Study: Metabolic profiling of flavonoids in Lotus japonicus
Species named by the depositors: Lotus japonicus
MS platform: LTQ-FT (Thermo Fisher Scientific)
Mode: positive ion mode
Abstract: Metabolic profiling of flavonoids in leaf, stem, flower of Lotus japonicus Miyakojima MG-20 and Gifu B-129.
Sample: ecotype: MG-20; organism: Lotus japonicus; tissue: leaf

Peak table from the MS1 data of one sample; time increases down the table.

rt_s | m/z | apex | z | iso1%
2976 | 304.6405 | 1.6e4 | - | -
2978 | 271.1878 | 3.2e4 | - | -
2979 | 551.3515 | 4.1e4 | - | -
2979 | 562.8426 | 1.8e4 | - | -
2980 | 1119.6812 | 4.1e4 | - | -
2980 | 249.2059 | 3.8e4 | - | -
2980 | 1141.6562 | 1.3e4 | - | -
2981 | 1031.5053 | 1.5e4 | - | -
2981 | 235.1803 | 1.3e4 | - | -
2982 | 610.2648 | 5.9e4 | - | -
2983 | 378.0348 | 6.9e4 | - | -
2983 | 733.1949 | 5.7e4 | - | -
2983 | 405.2076 | 1.3e4 | - | -
2984 | 712.2163 | 2.3e4 | - | -
2984 | 765.1316 | 1.4e4 | - | -
2985 | 562.3336 | 2.4e4 | - | -
2986 | 711.2129 | 6.7e4 | - | -
2986 | 734.1981 | 1.9e4 | - | -
2986 | 364.1202 | 1.7e4 | - | -
2987 | 376.0379 | 7.4e4 | - | -
2987 | 266.2324 | 3.5e4 | - | -
2987 | 235.1802 | 1.5e4 | - | -
2988 | 562.8428 | 1.9e4 | - | -
2989 | 550.8482 | 1.9e4 | - | -
2991 | 374.5573 | 1.8e4 | - | -
2991 | 374.5608 | 1.5e4 | - | -
2992 | 561.8395 | 7.7e4 | 2 | 69
2992 | 304.6405 | 1.6e4 | - | -
2992 | 559.3622 | 1.5e4 | 2 | 70
2993 | 377.0413 | 1.4e4 | - | -
2994 | 378.0350 | 7.2e4 | - | -
2995 | 266.2325 | 3.0e4 | - | -
2995 | 235.1803 | 1.6e4 | - | -
2996 | 1103.7013 | 8.4e4 | - | -
2996 | 540.6119 | 4.2e4 | - | -
2996 | 394.2070 | 2.5e4 | - | -
2996 | 1127.6868 | 1.6e4 | - | -
2997 | 376.0380 | 7.3e4 | - | -
2998 | 235.1804 | 1.6e4 | - | -
2999 | 917.4581 | 1.7e4 | - | -
2999 | 304.6406 | 1.5e4 | - | -
3073 | 376.0375 | 1.6e4 | - | -
3074 | 480.9817 | 8.7e4 | - | -
3074 | 482.9846 | 5.8e4 | - | -
3074 | 812.9584 | 2.2e4 | - | -
3074 | 405.2073 | 1.7e4 | - | -
3076 | 810.3914 | 8.0e4 | - | -
3078 | 405.4582 | 1.5e4 | - | -
3079 | 405.2064 | 1.6e4 | 2 | 38
3079 | 1125.6892 | 1.4e4 | - | -
3082 | 817.9861 | 2.5e4 | - | -
3083 | 309.9957 | 7.2e4 | - | -
3083 | 814.9654 | 3.2e4 | - | -
3083 | 811.9173 | 2.8e4 | - | -
3084 | 480.9820 | 6.0e4 | - | -
3084 | 818.9609 | 1.7e4 | - | -
3086 | 816.9545 | 5.5e4 | - | -
3086 | 482.9796 | 5.1e4 | - | -
3087 | 1361.7524 | 1.4e4 | - | -
3089 | 482.9823 | 3.0e4 | - | -
3091 | 480.9841 | 5.6e4 | - | -
3092 | 610.2828 | 5.3e4 | - | -
3092 | 405.4589 | 1.4e4 | - | -
3092 | 550.8467 | 1.3e4 | - | -
3092 | 478.9874 | 6.2e4 | - | -
3092 | 812.9886 | 3.7e4 | 1 | 32
3093 | 818.9797 | 5.6e4 | - | -
3093 | 1123.6764 | 3.6e4 | 1 | 64
3093 | 551.3507 | 2.4e4 | - | -
3094 | 1118.7207 | 6.5e4 | 1 | 64
3095 | 609.2644 | 5.4e4 | - | -
3097 | 405.4565 | 1.5e4 | - | -
3098 | 405.2058 | 1.7e4 | - | -
3098 | 478.9878 | 7.3e4 | - | -
3098 | 816.9636 | 5.1e4 | - | -
3098 | 818.9660 | 3.9e4 | - | -
3100 | 1164.6182 | 1.6e4 | 1 | 89
3100 | 482.9807 | 1.6e4 | - | -
3100 | 1361.2540 | 1.5e4 | 2 | 99
3101 | 610.2740 | 6.1e4 | - | -
3101 | 813.9924 | 1.4e4 | - | -
3102 | 550.8479 | 1.6e4 | - | -
3102 | 1118.7185 | 1.3e4 | 1 | 58
3103 | 551.3509 | 3.3e4 | - | -
3105 | 308.0003 | 9.0e4 | - | -
3105 | 405.4582 | 1.5e4 | - | -
3107 | 812.9585 | 2.8e4 | - | -
3107 | 1123.6303 | 2.2e4 | - | -
3111 | 405.4579 | 1.6e4 | - | -
3113 | 811.9179 | 3.5e4 | - | -
3113 | 304.6403 | 1.4e4 | - | -
3114 | 550.8475 | 1.5e4 | - | -
3114 | 1165.6167 | 1.3e4 | - | -
3115 | 405.2074 | 2.3e4 | 2 | 34
3116 | 609.2660 | 8.3e4 | 1 | 7
3117 | 482.9771 | 5.5e4 | - | -
3118 | 814.9625 | 5.3e4 | - | -
3118 | 611.2881 | 1.8e4 | - | -
3121 | 235.1808 | 4.6e4 | - | -
3121 | 540.6131 | 2.5e4 | - | -
